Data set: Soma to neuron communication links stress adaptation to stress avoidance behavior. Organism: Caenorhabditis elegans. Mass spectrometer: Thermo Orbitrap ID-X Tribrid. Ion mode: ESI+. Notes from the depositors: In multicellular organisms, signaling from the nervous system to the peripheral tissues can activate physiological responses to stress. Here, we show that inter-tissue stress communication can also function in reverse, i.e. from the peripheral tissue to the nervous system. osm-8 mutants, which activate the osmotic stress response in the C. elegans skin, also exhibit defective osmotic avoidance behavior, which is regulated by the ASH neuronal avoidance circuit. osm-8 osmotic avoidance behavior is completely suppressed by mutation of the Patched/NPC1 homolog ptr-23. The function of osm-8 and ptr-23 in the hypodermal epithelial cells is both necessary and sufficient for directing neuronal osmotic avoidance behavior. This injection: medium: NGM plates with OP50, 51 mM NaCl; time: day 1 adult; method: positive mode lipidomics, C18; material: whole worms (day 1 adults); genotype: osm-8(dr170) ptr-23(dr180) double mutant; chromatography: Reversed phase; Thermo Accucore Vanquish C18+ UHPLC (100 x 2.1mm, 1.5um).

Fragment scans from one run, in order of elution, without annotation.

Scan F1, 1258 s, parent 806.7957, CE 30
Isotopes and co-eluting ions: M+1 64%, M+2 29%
m/z | 88.1119 | 184.0718 | 95.7739 | 92.8426 | 88.5749 | 161.7997
height | 100 | 20 | 18 | 18 | 16 | 15

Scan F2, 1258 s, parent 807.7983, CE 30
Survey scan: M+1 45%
m/z | 535.4733 | 88.1122 | 563.5038 | 523.4724 | 184.0727 | 297.7484
height | 100 | 89 | 73 | 71 | 29 | 28

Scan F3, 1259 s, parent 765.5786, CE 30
m/z | 102.1274 | 505.9133 | 103.1313 | 488.5668 | 415.0556 | 132.8672
height | 100 | 9 | 9 | 7 | 7 | 7

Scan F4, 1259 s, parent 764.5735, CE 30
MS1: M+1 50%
m/z | 102.1275 | 147.8088
height | 100 | 4

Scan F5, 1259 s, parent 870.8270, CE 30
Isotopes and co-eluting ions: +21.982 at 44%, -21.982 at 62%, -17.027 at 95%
m/z | 400.0284 | 189.7777 | 793.5264 | 173.8419
height | 100 | 82 | 82 | 77

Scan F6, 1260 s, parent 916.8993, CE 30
m/z | 102.1273 | 102.8777 | 103.8831 | 112.0092
height | 100 | 42 | 40 | 40

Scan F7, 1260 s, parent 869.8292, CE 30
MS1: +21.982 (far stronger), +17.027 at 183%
m/z | 278.1883 | 313.3238 | 197.9686 | 95.0853 | 250.2519 | 121.1013
height | 100 | 100 | 88 | 87 | 84 | 79

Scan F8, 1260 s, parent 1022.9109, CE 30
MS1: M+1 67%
m/z | 816.0313 | 254.5476 | 523.7356 | 233.5155 | 416.6231
height | 100 | 96 | 96 | 89 | 87

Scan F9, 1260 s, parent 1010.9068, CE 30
m/z | 149.8095 | 112.2686
height | 100 | 87

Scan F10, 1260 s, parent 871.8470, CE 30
m/z | 95.0856 | 587.5036 | 196.0880 | 848.6790
height | 100 | 71 | 59 | 56

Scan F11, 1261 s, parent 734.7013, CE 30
m/z | 124.3560 | 175.8049 | 174.8022 | 550.0367
height | 100 | 92 | 88 | 84

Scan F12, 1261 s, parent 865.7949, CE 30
m/z | 576.5140 | 96.4166 | 145.7402 | 480.3975
height | 100 | 97 | 75 | 72

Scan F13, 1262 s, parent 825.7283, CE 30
m/z | 95.0857 | 551.4987 | 565.5166 | 539.4928 | 538.4957 | 97.1011 | 109.1011 | 540.5004 | 552.5092 | 151.1476
height | 100 | 81 | 80 | 72 | 62 | 55 | 49 | 43 | 42 | 39

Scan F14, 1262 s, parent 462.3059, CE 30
m/z | 88.1121 | 102.1276 | 192.9266
height | 100 | 52 | 28

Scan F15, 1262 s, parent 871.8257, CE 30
m/z | 95.0853 | 601.5222 | 109.1013 | 354.7333 | 589.5208 | 417.8835
height | 100 | 78 | 78 | 61 | 54 | 51

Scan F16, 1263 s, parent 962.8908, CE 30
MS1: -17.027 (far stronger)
m/z | 102.1274 | 103.1311 | 781.4520 | 242.1355 | 922.8712 | 199.1466 | 110.9815 | 247.0003 | 238.9768
height | 100 | 39 | 20 | 18 | 18 | 18 | 17 | 16 | 16

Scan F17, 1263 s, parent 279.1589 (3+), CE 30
m/z | 149.0230 | 670.1802 | 200.7785 | 136.1194 | 184.2646 | 275.6224 | 226.2941
height | 100 | 14 | 14 | 13 | 12 | 12 | 12

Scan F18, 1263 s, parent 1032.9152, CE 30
m/z | 589.5143 | 733.6402 | 747.6406 | 741.7415
height | 100 | 80 | 76 | 71

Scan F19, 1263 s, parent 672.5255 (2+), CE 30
m/z | 177.1124 | 273.5919 | 302.0998 | 306.5765 | 157.9538 | 677.8300
height | 100 | 74 | 62 | 60 | 59 | 56

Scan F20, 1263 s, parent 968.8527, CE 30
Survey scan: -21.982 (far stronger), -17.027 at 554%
m/z | 227.0963 | 340.1632 | 146.1464
height | 100 | 99 | 93

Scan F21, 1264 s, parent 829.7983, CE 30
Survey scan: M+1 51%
m/z | 570.5466 | 523.4718 | 225.2228 | 111.1171 | 434.1868 | 117.9574
height | 100 | 33 | 8 | 7 | 6 | 6

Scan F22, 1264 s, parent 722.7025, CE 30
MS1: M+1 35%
m/z | 162.7763 | 209.5818 | 255.8377 | 87.6604 | 190.2533 | 120.5622 | 371.0048 | 139.0677
height | 100 | 72 | 71 | 69 | 68 | 66 | 65 | 63

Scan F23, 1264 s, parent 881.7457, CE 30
m/z | 881.7471 | 116.6333
height | 100 | 14

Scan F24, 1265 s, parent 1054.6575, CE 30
m/z | 275.2765 | 377.8573 | 183.5720 | 116.4517
height | 100 | 100 | 94 | 90

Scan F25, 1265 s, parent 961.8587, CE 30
m/z | 102.1274 | 103.1312 | 286.0038 | 224.0135 | 214.1991 | 103.1162 | 462.2106
height | 100 | 16 | 6 | 6 | 5 | 5 | 5

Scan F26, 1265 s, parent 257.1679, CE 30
m/z | 257.1676 | 88.1117 | 170.9024
height | 100 | 18 | 17

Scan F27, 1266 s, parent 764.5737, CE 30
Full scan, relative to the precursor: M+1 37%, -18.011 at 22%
m/z | 102.1275
height | 100

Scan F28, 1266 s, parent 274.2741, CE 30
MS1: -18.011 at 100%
m/z | 274.2740 | 76.5030 | 56.8117
height | 100 | 24 | 21

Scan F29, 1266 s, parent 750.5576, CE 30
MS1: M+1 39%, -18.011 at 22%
m/z | 88.1120 | 360.4738 | 201.5785 | 264.7536 | 111.6248 | 363.9417 | 106.5163
height | 100 | 6 | 5 | 5 | 5 | 5 | 5

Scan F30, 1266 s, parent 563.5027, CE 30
m/z | 563.5034 | 88.1121 | 95.0852 | 83.0853 | 81.0699 | 109.1006 | 529.9018 | 454.2592 | 321.7703
height | 100 | 52 | 32 | 31 | 30 | 29 | 25 | 23 | 21

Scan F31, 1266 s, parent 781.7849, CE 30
m/z | 102.1283 | 516.5925 | 83.2476 | 96.6277
height | 100 | 90 | 85 | 77

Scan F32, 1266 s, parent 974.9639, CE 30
m/z | 102.1275 | 103.1308
height | 100 | 21

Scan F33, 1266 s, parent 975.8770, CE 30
m/z | 102.1275 | 103.1313 | 144.0606 | 212.7794
height | 100 | 27 | 7 | 7

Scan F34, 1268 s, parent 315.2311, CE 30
m/z | 88.1119 | 64.3044 | 200.5093 | 54.9728 | 68.7622 | 255.5091 | 60.9261 | 90.3785 | 65.1126
height | 100 | 28 | 24 | 24 | 24 | 24 | 23 | 23 | 22

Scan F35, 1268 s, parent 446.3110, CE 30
m/z | 88.1120 | 102.1277 | 281.8620 | 113.0995 | 88.0749
height | 100 | 69 | 48 | 39 | 33

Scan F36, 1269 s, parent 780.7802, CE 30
m/z | 88.1121 | 208.9983
height | 100 | 55

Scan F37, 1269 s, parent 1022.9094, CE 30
m/z | 138.6469 | 142.8686
height | 100 | 87

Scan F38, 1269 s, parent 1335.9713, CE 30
m/z | 1097.7869 | 1197.4159 | 929.6111 | 498.2612
height | 100 | 30 | 27 | 27

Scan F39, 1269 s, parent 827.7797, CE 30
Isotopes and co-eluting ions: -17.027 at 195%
m/z | 184.0732 | 95.0851 | 97.1015 | 533.4659 | 90.9451 | 324.1809
height | 100 | 60 | 53 | 50 | 50 | 46

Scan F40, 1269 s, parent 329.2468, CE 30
m/z | 102.1275 | 88.1120 | 58.9235 | 117.1241
height | 100 | 34 | 18 | 15

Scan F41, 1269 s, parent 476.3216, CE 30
m/z | 88.1120 | 102.1276 | 195.1859 | 366.1432 | 182.0100 | 51.9127 | 203.9155
height | 100 | 52 | 37 | 35 | 35 | 35 | 34

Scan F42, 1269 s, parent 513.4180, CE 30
m/z | 89.0591 | 133.0853 | 210.7959 | 110.0859 | 79.0695
height | 100 | 89 | 55 | 52 | 48

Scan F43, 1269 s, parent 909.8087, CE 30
m/z | 102.1274 | 97.1009 | 319.0577
height | 100 | 14 | 10

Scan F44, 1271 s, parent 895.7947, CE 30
m/z | 610.4900 | 121.1010 | 276.8728 | 166.9104
height | 100 | 42 | 37 | 35

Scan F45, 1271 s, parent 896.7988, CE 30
m/z | 832.6445 | 415.1480 | 504.1763
height | 100 | 96 | 94

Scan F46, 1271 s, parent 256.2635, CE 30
m/z | 256.2630 | 84.0380 | 68.0741 | 103.1021
height | 100 | 9 | 9 | 8

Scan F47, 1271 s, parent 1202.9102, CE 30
m/z | 508.2774 | 251.7657 | 133.4522
height | 100 | 77 | 74

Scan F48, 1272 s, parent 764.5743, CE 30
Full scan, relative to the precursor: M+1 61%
m/z | 102.1274
height | 100

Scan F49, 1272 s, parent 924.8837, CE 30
m/z | 102.1279 | 252.2149 | 447.2517 | 351.9387 | 386.0074 | 465.3527
height | 100 | 64 | 54 | 51 | 51 | 48

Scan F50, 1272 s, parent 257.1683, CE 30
m/z | 257.1678 | 102.4799 | 154.5672 | 100.8475 | 207.9897
height | 100 | 19 | 17 | 16 | 16

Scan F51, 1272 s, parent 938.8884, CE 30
m/z | 408.2753 | 151.8921 | 99.2679 | 165.8803
height | 100 | 100 | 92 | 91

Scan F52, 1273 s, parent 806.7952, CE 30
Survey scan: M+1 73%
m/z | 88.1122 | 184.0742 | 199.7176 | 169.7287 | 157.9247 | 105.1809
height | 100 | 64 | 27 | 26 | 26 | 23

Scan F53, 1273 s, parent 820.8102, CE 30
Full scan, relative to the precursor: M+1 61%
m/z | 102.1278 | 261.5200
height | 100 | 33

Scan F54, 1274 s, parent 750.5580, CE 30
m/z | 88.1120 | 494.4900 | 283.2648 | 199.2281 | 434.0645 | 673.6758
height | 100 | 9 | 7 | 5 | 5 | 4

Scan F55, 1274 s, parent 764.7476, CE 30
m/z | 102.1276
height | 100

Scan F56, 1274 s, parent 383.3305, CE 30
m/z | 383.3302 | 88.1123 | 247.2428 | 326.7307 | 300.1112
height | 100 | 19 | 19 | 18 | 17

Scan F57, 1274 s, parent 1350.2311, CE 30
m/z | 244.6080 | 192.7271
height | 100 | 77

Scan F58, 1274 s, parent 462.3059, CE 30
m/z | 88.1120 | 102.1274 | 143.3585 | 69.1441 | 180.4057 | 282.4862 | 116.9493
height | 100 | 61 | 31 | 27 | 27 | 25 | 25

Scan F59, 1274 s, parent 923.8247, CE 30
m/z | 102.1275 | 267.9890 | 494.7929 | 106.1139 | 143.1854
height | 100 | 7 | 6 | 6 | 6

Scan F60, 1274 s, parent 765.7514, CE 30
m/z | 102.1275 | 103.1312 | 675.1300 | 365.8110 | 265.0814 | 505.2790
height | 100 | 13 | 6 | 6 | 6 | 5
